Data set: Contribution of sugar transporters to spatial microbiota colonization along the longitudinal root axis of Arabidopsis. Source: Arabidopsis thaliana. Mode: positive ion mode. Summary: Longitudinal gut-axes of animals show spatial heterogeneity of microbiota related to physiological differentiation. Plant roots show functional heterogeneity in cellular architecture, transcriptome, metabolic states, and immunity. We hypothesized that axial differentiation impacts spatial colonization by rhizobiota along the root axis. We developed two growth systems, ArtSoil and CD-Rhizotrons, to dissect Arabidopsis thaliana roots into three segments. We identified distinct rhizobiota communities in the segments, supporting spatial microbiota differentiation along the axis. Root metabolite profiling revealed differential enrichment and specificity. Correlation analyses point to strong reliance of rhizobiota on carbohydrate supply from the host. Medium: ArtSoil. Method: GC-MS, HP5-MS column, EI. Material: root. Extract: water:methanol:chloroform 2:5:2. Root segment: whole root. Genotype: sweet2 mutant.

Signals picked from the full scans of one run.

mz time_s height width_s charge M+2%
260.1 1171 2.6e3 2 1 19
68.0 1171 2.0e3 2 - -
283.1 1171 2.0e3 3 - -
143.0 1171 1.9e3 3 - -
100.0 1171 1.9e3 2 - -
212.0 1171 1.8e3 2 - -
374.1 1171 1.7e3 2 - -
245.1 1171 1.5e3 2 - -
214.1 1171 1.5e3 2 - -
445.2 1171 1.8e3 1 - -
145.0 1175 2.8e3 2 - -
117.0 1175 5.9e3 4 1 -
397.4 1175 4.2e3 2 1 15
132.0 1175 3.9e3 2 - -
230.0 1185 1.5e3 2 - -
361.1 1185 2.0e3 4 - -
129.0 1186 1.0e4 5 - -
201.0 1186 1.9e3 3 - -
91.0 1197 3.6e3 3 - -
312.1 1197 2.0e3 2 - -
180.0 1197 1.7e3 2 - -
151.0 1197 4.9e3 2 - -
239.0 1197 2.2e3 2 - -
101.0 1197 1.2e4 2 - -
142.1 1197 9.8e3 2 - -
307.1 1197 9.3e3 2 1 14
113.0 1197 8.9e3 2 - -
102.1 1197 8.4e3 2 - -
141.0 1197 8.3e3 2 - -
173.0 1197 7.9e3 2 - -
156.0 1197 6.9e3 2 - -
139.0 1197 5.2e3 2 - -
275.1 1197 4.3e3 2 1 -
85.0 1197 4.3e3 3 - -
83.0 1197 3.8e3 2 - -
111.0 1197 3.5e3 2 - -
67.0 1197 3.0e3 3 - -
88.0 1197 2.7e3 2 - -
125.0 1197 2.2e3 2 - -
164.0 1197 2.1e3 2 - -
269.0 1197 2.0e3 3 - -
188.0 1197 1.8e3 2 - -
165.0 1197 1.8e3 3 - -
310.9 1197 1.6e3 2 - -
293.1 1198 1.4e4 2 1 -
435.2 1198 1.3e4 2 - -
183.0 1198 1.2e4 2 1 -
317.1 1198 1.1e4 2 - -
227.1 1198 1.1e4 2 - -
199.1 1198 1.1e4 2 1 -
177.0 1198 1.0e4 2 1 20
292.1 1198 9.6e3 2 - -
163.0 1198 9.5e3 2 - -
81.0 1198 8.8e3 2 - -
175.1 1198 8.6e3 2 1 -
89.0 1198 8.3e3 2 1 -
303.1 1198 7.8e3 2 - -
115.0 1198 7.6e3 2 - -
116.0 1198 7.6e3 2 - -
201.1 1198 7.6e3 2 - -
255.1 1198 7.5e3 2 - -
318.2 1198 6.8e3 2 - -
265.0 1198 6.2e3 2 - -
153.0 1198 6.1e3 2 - -
369.1 1198 6.0e3 2 - -
242.1 1198 5.7e3 2 - -
161.0 1198 5.5e3 2 - -
181.0 1198 5.3e3 2 - -
463.2 1198 5.1e3 2 - -
202.1 1198 4.9e3 2 - -
335.1 1198 4.7e3 2 1 20
234.1 1198 4.7e3 2 - -
279.1 1198 4.6e3 2 - -
277.1 1198 4.4e3 2 - -
343.1 1198 4.2e3 2 1 -
433.2 1198 4.2e3 2 1 -
99.0 1198 3.9e3 2 - -
256.1 1198 3.7e3 2 - -
167.0 1198 3.7e3 2 - -
228.1 1198 3.4e3 2 - -
377.1 1198 3.3e3 2 - -
324.9 1198 3.2e3 2 1 -
467.2 1198 3.1e3 2 1 29
278.1 1198 3.0e3 2 - -
154.0 1198 2.8e3 2 - -
114.0 1198 2.7e3 2 - -
235.0 1198 2.4e3 2 1 -
290.1 1198 2.4e3 2 - -
405.1 1198 2.3e3 2 1 -
174.0 1198 2.2e3 2 - -
61.0 1198 2.1e3 3 - -
481.2 1198 2.1e3 2 1 -
280.0 1198 1.9e3 2 - -
379.1 1198 1.8e3 2 - -
375.1 1198 1.8e3 2 - -
162.0 1198 1.6e3 2 - -
295.1 1198 1.3e4 2 1 20
341.0 1198 9.9e3 2 1 -
109.0 1198 8.0e3 2 - -
289.1 1198 7.0e3 2 - -
267.0 1198 6.6e3 2 - -
464.2 1198 5.3e3 2 1 28
187.0 1198 4.9e3 2 - -
304.1 1198 4.8e3 2 - -
415.0 1198 4.4e3 2 1 -
185.0 1198 4.3e3 2 1 -
263.1 1198 4.3e3 2 1 -
87.0 1198 4.2e3 2 - -
373.2 1198 4.2e3 2 - -
359.1 1198 4.0e3 2 - -
374.1 1198 3.9e3 2 - -
505.2 1198 3.0e3 2 1 22
399.0 1198 2.2e3 2 1 -
310.1 1198 2.1e3 2 - -
266.0 1198 2.1e3 2 - -
182.0 1198 2.0e3 2 - -
140.0 1198 1.9e3 2 - -
417.0 1198 1.8e3 2 1 -
339.0 1198 1.8e3 2 - -
421.2 1198 1.8e3 1 - -
460.9 1198 1.8e3 1 1 -
315.1 1198 1.8e3 3 - -
393.1 1198 1.6e3 2 - -
288.0 1198 1.6e3 2 - -
371.1 1198 1.6e3 2 - -
475.0 1198 1.5e3 2 - -
431.1 1198 1.1e4 2 1 -
503.1 1198 8.7e3 2 1 -
401.0 1198 4.7e3 2 1 -
327.0 1198 4.6e3 2 1 -
370.1 1198 2.5e3 2 - -
268.0 1198 2.1e3 2 - -
195.0 1198 1.7e3 3 - -
287.1 1198 1.6e3 3 - -
197.0 1199 1.2e4 2 1 -
284.1 1200 5.6e3 2 - -
285.1 1200 2.0e3 2 - -
98.1 1201 2.8e3 2 - -
297.2 1201 2.4e3 2 1 -
112.0 1201 2.3e3 2 - -
139.1 1201 2.2e3 2 - -
82.0 1201 1.8e3 2 - -
288.1 1201 1.8e3 1 - -
367.3 1201 1.5e3 1 1 -
201.1 1201 8.6e3 2 - -
313.2 1201 6.1e3 2 1 -
329.2 1201 4.9e3 2 1 -
83.1 1201 4.5e3 2 - -
213.1 1201 4.3e3 2 1 -
111.1 1201 4.1e3 2 - -
97.0 1201 3.8e3 2 - -
95.0 1201 3.1e3 2 - -
159.0 1201 3.0e3 2 - -
70.1 1201 2.5e3 2 - -
109.1 1201 2.2e3 2 - -
469.3 1201 2.1e3 1 1 -
123.0 1201 1.9e3 2 - -
84.0 1201 2.1e3 2 - -
213.1 1206 5.5e3 2 1 -
247.1 1206 4.2e3 2 1 -
113.0 1206 3.5e3 2 - -
70.1 1206 3.5e3 3 - -
231.1 1206 3.5e3 2 - -
246.1 1206 2.9e3 2 - -
169.1 1206 5.0e3 2 - -
145.0 1206 4.8e3 2 - -
159.0 1206 4.2e3 2 - -
143.0 1206 4.0e3 2 - -
139.0 1206 3.2e3 2 - -
172.1 1206 3.1e3 2 - -
469.4 1206 2.8e3 2 1 -
84.0 1206 2.7e3 2 - -
173.0 1206 2.7e3 2 - -
228.1 1206 2.6e3 2 - -
82.1 1206 2.5e3 2 - -
171.0 1206 2.4e3 2 - -
215.1 1206 2.2e3 2 - -
230.1 1206 1.6e3 3 - -
125.0 1206 1.5e3 2 - -
201.1 1206 1.1e4 2 1 -
329.2 1206 7.1e3 2 1 -
97.0 1206 5.2e3 3 - -
132.0 1206 5.1e3 2 - -
95.0 1206 4.6e3 2 - -
98.0 1206 4.2e3 2 - -
112.1 1206 4.0e3 2 - -
229.1 1206 3.4e3 2 - -
156.0 1206 3.4e3 2 - -
81.0 1206 2.9e3 3 - -
123.0 1206 2.1e3 2 - -
170.0 1206 2.1e3 2 - -
129.0 1207 1.0e4 2 - -
313.3 1207 9.0e3 2 1 13
117.0 1207 8.5e3 4 - -
111.1 1207 6.7e3 2 - -
71.1 1207 5.7e3 3 - -
85.1 1207 4.8e3 3 - -
109.0 1207 3.1e3 2 - -
206.0 1207 2.8e3 2 - -
367.3 1207 2.3e3 2 1 19
245.0 1207 1.6e3 4 - -
205.1 1207 5.8e3 2 - -
185.1 1207 5.6e3 2 - -
83.1 1207 5.5e3 2 - -
157.0 1207 3.2e3 3 - -
99.1 1207 2.7e3 3 - -
297.2 1207 2.5e3 2 - -
421.1 1207 2.4e3 2 1 25
386.2 1207 2.3e3 2 1 16
296.2 1207 2.0e3 2 - -
238.2 1207 1.8e3 2 - -
257.0 1207 1.7e3 3 - -
154.0 1207 1.6e3 3 - -
319.1 1207 1.9e3 3 - -
110.0 1207 1.5e3 3 - -
363.1 1208 2.1e3 3 - -
197.0 1209 2.1e3 2 - -
314.1 1210 1.6e3 2 - -
203.0 1211 2.7e3 2 - -
221.0 1220 2.5e3 2 - -
356.1 1226 3.0e3 2 - -
399.3 1227 1.8e3 2 - -
242.1 1231 4.1e3 2 - -
361.1 1231 4.0e3 2 - -
314.1 1231 3.3e3 2 - -
243.1 1231 2.2e3 2 - -
362.1 1231 1.7e3 2 - -
451.1 1232 2.8e3 2 1 22
259.1 1232 2.4e3 2 1 -
156.0 1232 1.6e3 4 - -
349.1 1232 1.5e3 1 - -
389.0 1232 1.5e3 2 - -
348.1 1232 3.6e3 2 - -
355.1 1232 3.0e3 2 1 -
70.1 1234 1.0e4 2 - -
84.1 1234 4.5e3 2 - -
125.1 1234 2.4e3 2 - -
184.1 1234 2.1e3 2 - -
112.1 1235 1.2e4 2 - -
71.1 1235 1.1e4 2 - -
83.1 1235 6.7e3 2 - -
113.1 1235 6.0e3 2 1 -
143.1 1235 4.8e3 2 1 -
98.1 1235 4.6e3 2 - -
97.0 1235 4.1e3 2 - -
297.1 1235 3.9e3 2 1 -
203.1 1235 3.5e3 2 - -
139.1 1235 3.4e3 2 - -
158.1 1235 2.8e3 2 - -
315.1 1235 2.3e3 2 - -
82.1 1235 2.3e3 2 - -
121.0 1235 2.1e3 2 - -
111.0 1235 2.1e3 2 - -
157.0 1235 2.1e3 5 - -
271.0 1235 2.0e3 2 - -
166.0 1235 3.0e3 2 - -
169.0 1235 2.7e3 2 - -
202.0 1235 1.8e3 4 - -
138.1 1235 1.7e3 2 - -
361.2 1235 1.3e4 2 1 20
161.0 1235 1.6e3 2 - -
116.0 1235 2.0e3 2 - -
319.1 1235 1.6e3 8 - -
169.0 1240 2.7e3 3 - -
271.0 1240 2.6e3 2 1 -
189.0 1240 2.4e3 3 - -
243.0 1240 2.2e3 4 - -
175.0 1240 1.7e3 2 - -
219.1 1240 2.2e3 4 - -
245.1 1240 1.8e3 2 - -
333.0 1240 1.6e3 2 - -
494.2 1240 1.5e3 2 1 22
305.1 1240 1.6e3 3 - -
319.1 1240 2.0e3 10 - -
132.0 1243 5.6e3 2 - -
117.0 1243 8.3e3 2 1 -
361.2 1243 7.0e3 2 - -
425.4 1243 5.6e3 1 1 11
129.0 1243 5.4e3 2 - -
145.0 1243 3.7e3 2 - -
440.4 1243 1.9e3 1 - -
201.0 1243 1.5e3 2 - -
363.1 1243 1.5e3 2 1 -
369.1 1244 4.4e3 2 1 -
343.0 1244 2.4e3 2 - -
401.9 1244 1.6e3 1 - -
295.1 1244 8.8e3 2 1 25
341.0 1244 7.1e3 2 - -
431.1 1244 7.1e3 2 1 14
267.0 1244 5.0e3 2 - -
505.1 1244 3.1e3 2 1 -
265.0 1244 2.5e3 2 - -
401.0 1244 2.5e3 2 - -
325.0 1244 2.1e3 2 - -
268.0 1244 1.8e3 3 - -
279.0 1244 1.7e3 2 - -
338.9 1244 1.6e3 2 - -
503.2 1245 7.9e3 2 - -
504.1 1245 4.8e3 1 - -
415.0 1245 3.1e3 2 - -
342.0 1245 2.8e3 2 - -
269.0 1245 1.9e3 8 - -
362.1 1251 1.9e3 2 - -
204.1 1251 7.0e3 3 - -
361.1 1251 4.7e3 2 - -
315.1 1256 2.7e3 2 1 -
169.0 1256 6.3e3 2 1 16
196.0 1256 3.4e3 2 - -
243.1 1256 3.1e3 2 - -
268.0 1256 1.6e3 3 - -
271.1 1256 3.0e3 2 1 27
319.1 1256 1.9e3 3 - -
451.1 1259 1.9e3 2 - -
361.2 1260 7.5e3 2 1 21
312.1 1260 3.2e3 2 1 -
243.1 1260 2.3e3 2 - -
271.0 1260 2.1e3 2 - -
204.1 1263 8.6e3 2 - -
169.0 1263 2.9e3 2 - -
315.0 1263 2.7e3 2 1 -
197.0 1263 1.9e3 2 - -
299.0 1263 3.3e3 3 - -
129.0 1267 7.0e3 2 - -
70.1 1267 3.7e3 2 - -
172.0 1267 2.1e3 2 - -
170.0 1267 2.0e3 2 - -
154.0 1267 1.9e3 2 - -
171.0 1267 1.8e3 2 - -
137.0 1267 1.6e3 3 - -
201.1 1267 1.3e4 2 1 13
357.3 1267 7.3e3 1 1 -
111.1 1267 6.9e3 2 - -
213.1 1267 6.4e3 1 1 -
71.1 1267 6.3e3 2 - -
83.1 1267 6.2e3 2 - -
97.0 1267 6.2e3 2 - -
95.0 1267 5.0e3 2 - -
85.1 1267 4.8e3 2 - -
98.0 1267 4.7e3 2 - -
81.1 1267 4.2e3 2 - -
159.0 1267 4.1e3 2 1 -
132.0 1267 4.1e3 2 - -
113.0 1267 3.7e3 2 - -
139.1 1267 3.4e3 2 - -
112.1 1267 3.4e3 2 - -
229.1 1267 3.4e3 2 - -
84.1 1267 3.2e3 2 - -
82.0 1267 3.2e3 2 - -
109.1 1267 3.1e3 2 - -
246.1 1267 2.7e3 2 - -
325.2 1267 2.7e3 2 1 -
157.0 1267 2.7e3 2 - -
156.0 1267 2.6e3 2 - -
497.4 1267 2.5e3 1 1 -
173.1 1267 2.5e3 2 - -
266.2 1267 2.3e3 2 - -
123.1 1267 2.2e3 2 - -
228.1 1267 1.8e3 2 - -
125.1 1267 1.7e3 2 - -
138.0 1267 1.7e3 2 - -
341.2 1267 9.7e3 2 1 -
247.2 1267 5.8e3 2 1 -
145.0 1267 5.3e3 2 - -
143.0 1267 4.4e3 2 1 -
215.1 1267 2.6e3 2 - -
185.1 1267 2.3e3 2 - -
231.1 1267 2.3e3 2 - -
356.2 1267 1.7e3 2 - -
288.1 1267 1.7e3 1 - -
395.3 1267 1.6e3 2 1 -
83.1 1271 7.6e3 3 - -
228.1 1271 4.1e3 2 - -
173.1 1271 3.8e3 3 - -
157.0 1271 3.4e3 3 - -
154.1 1271 2.8e3 3 - -
116.0 1271 2.4e3 3 - -
138.1 1271 2.1e3 2 - -
199.0 1271 1.5e3 3 - -
232.1 1271 1.5e3 2 - -
357.3 1272 1.1e4 2 1 11
129.0 1272 1.1e4 3 - -
117.0 1272 1.0e4 3 1 -
97.0 1272 8.9e3 3 - -
247.1 1272 8.8e3 2 1 29
213.1 1272 8.0e3 2 1 -
159.1 1272 7.3e3 2 1 -
145.0 1272 7.1e3 2 - -
132.0 1272 6.0e3 3 - -
70.1 1272 6.0e3 2 - -
95.1 1272 5.8e3 3 - -
231.1 1272 5.5e3 2 - -
112.1 1272 5.1e3 3 - -
246.1 1272 5.0e3 2 - -
143.0 1272 4.7e3 3 - -
113.1 1272 4.5e3 3 - -
172.1 1272 4.4e3 2 - -
109.1 1272 3.9e3 3 - -
170.1 1272 3.8e3 2 - -
91.0 1272 3.8e3 3 - -
82.0 1272 3.7e3 3 - -
